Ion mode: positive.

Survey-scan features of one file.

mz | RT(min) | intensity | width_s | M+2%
368.099 | 4.44 | 4.9e1 | 3 | -
147.054 | 4.44 | 4.8e1 | 3 | -
397.099 | 4.44 | 4.7e1 | 4 | -
161.081 | 4.45 | 1.4e2 | 5 | -
547.127 | 4.45 | 1.3e2 | 4 | -
145.051 | 4.45 | 5.8e1 | 5 | -
514.206 | 4.45 | 5.3e1 | 4 | -
193.125 | 4.46 | 5.7e1 | 3 | -
441.170 | 4.47 | 1.4e2 | 3 | -
815.308 | 4.47 | 5.5e1 | 2 | -
1343.294 | 4.51 | 5.4e1 | 6 | -
462.132 | 4.51 | 5.3e1 | 3 | -
826.272 | 4.54 | 1.3e2 | 2 | -
141.959 | 4.54 | 9.1e1 | 25 | -
189.126 | 4.55 | 1.1e2 | 4 | -
165.127 | 4.55 | 9.9e1 | 4 | -
207.062 | 4.55 | 6.0e1 | 7 | -
411.144 | 4.55 | 5.9e1 | 4 | -
149.095 | 4.55 | 4.9e1 | 3 | -
772.236 | 4.56 | 6.1e1 | 6 | -
107.086 | 4.56 | 4.8e1 | 4 | -
933.237 | 4.57 | 1.1e2 | 4 | -
934.222 | 4.57 | 6.1e1 | 4 | -
130.966 | 4.58 | 9.1e1 | 24 | -
128.951 | 4.59 | 7.0e1 | 23 | -
658.196 | 4.59 | 4.6e1 | 7 | -
632.062 | 4.60 | 9.8e1 | 4 | -
823.201 | 4.60 | 7.4e1 | 5 | -
674.086 | 4.60 | 6.6e1 | 4 | -
287.049 | 4.60 | 5.2e1 | 2 | -
961.355 | 4.61 | 7.5e1 | 4 | -
961.341 | 4.63 | 6.5e1 | 3 | -
538.211 | 4.63 | 4.7e1 | 4 | -
341.134 | 4.64 | 5.3e1 | 4 | -
130.008 | 4.65 | 6.2e1 | 23 | -
311.121 | 4.65 | 5.6e1 | 4 | -
610.173 | 4.66 | 7.9e1 | 4 | -
158.002 | 4.67 | 1.0e2 | 24 | -
540.227 | 4.68 | 1.6e2 | 3 | -
463.112 | 4.68 | 7.2e1 | 4 | -
577.116 | 4.68 | 5.0e1 | 3 | -
783.280 | 4.69 | 9.4e1 | 4 | -
418.197 | 4.69 | 7.6e1 | 3 | -
512.190 | 4.71 | 1.2e2 | 5 | -
411.024 | 4.71 | 5.5e1 | 3 | -
231.050 | 4.71 | 5.3e1 | 7 | -
102.013 | 4.71 | 4.9e1 | 21 | -
410.020 | 4.72 | 6.6e1 | 3 | -
237.109 | 4.74 | 1.3e2 | 5 | -
397.155 | 4.74 | 6.1e1 | 7 | -
306.091 | 4.74 | 5.5e1 | 3 | -
343.113 | 4.77 | 6.2e1 | 5 | -
186.955 | 4.78 | 7.2e1 | 23 | -
489.127 | 4.78 | 6.8e1 | 7 | -
373.118 | 4.78 | 5.8e1 | 5 | -
155.070 | 4.78 | 5.4e1 | 4 | -
436.170 | 4.79 | 1.5e2 | 3 | -
325.099 | 4.79 | 1.1e2 | 5 | -
457.096 | 4.79 | 7.6e1 | 5 | -
441.123 | 4.79 | 1.6e2 | 5 | -
188.108 | 4.79 | 1.5e2 | 3 | -
575.156 | 4.80 | 9.6e1 | 5 | -
225.076 | 4.80 | 4.8e1 | 3 | -
365.036 | 4.84 | 1.2e2 | 2 | -
967.311 | 4.84 | 8.9e1 | 3 | -
392.038 | 4.85 | 1.3e2 | 7 | -
436.022 | 4.85 | 1.1e2 | 4 | -
351.011 | 4.85 | 7.2e1 | 3 | -
413.009 | 4.85 | 6.6e1 | 2 | -
968.298 | 4.85 | 5.7e1 | 4 | -
1143.167 | 4.85 | 1.0e2 | 4 | -
701.132 | 4.85 | 7.7e1 | 5 | -
619.054 | 4.85 | 7.2e1 | 6 | -
499.065 | 4.85 | 6.5e1 | 9 | -
803.109 | 4.85 | 5.2e1 | 2 | -
426.148 | 4.86 | 1.3e2 | 4 | -
226.079 | 4.86 | 1.1e2 | 5 | -
1399.165 | 4.86 | 9.0e1 | 4 | -
1060.116 | 4.86 | 8.7e1 | 5 | -
335.056 | 4.86 | 6.3e1 | 5 | -
193.125 | 4.86 | 5.1e1 | 4 | -
1044.172 | 4.86 | 4.9e1 | 5 | -
1701.331 | 4.87 | 1.5e2 | 2 | -
663.101 | 4.87 | 1.3e2 | 5 | -
1359.258 | 4.87 | 1.3e2 | 3 | -
541.099 | 4.87 | 1.3e2 | 4 | -
1378.307 | 4.87 | 1.3e2 | 4 | -
1023.209 | 4.87 | 1.1e2 | 4 | -
1036.208 | 4.87 | 1.0e2 | 4 | -
1701.851 | 4.87 | 1.0e2 | 3 | -
1005.176 | 4.87 | 9.7e1 | 4 | -
384.112 | 4.87 | 8.6e1 | 9 | -
700.608 | 4.87 | 8.5e1 | 4 | -
1388.729 | 4.87 | 7.9e1 | 2 | -
1383.237 | 4.87 | 7.0e1 | 4 | -
357.069 | 4.87 | 6.8e1 | 4 | -
1871.369 | 4.87 | 6.8e1 | 2 | -
1699.346 | 4.87 | 5.8e1 | 3 | -
733.075 | 4.87 | 5.8e1 | 4 | -
1225.224 | 4.87 | 5.6e1 | 3 | -
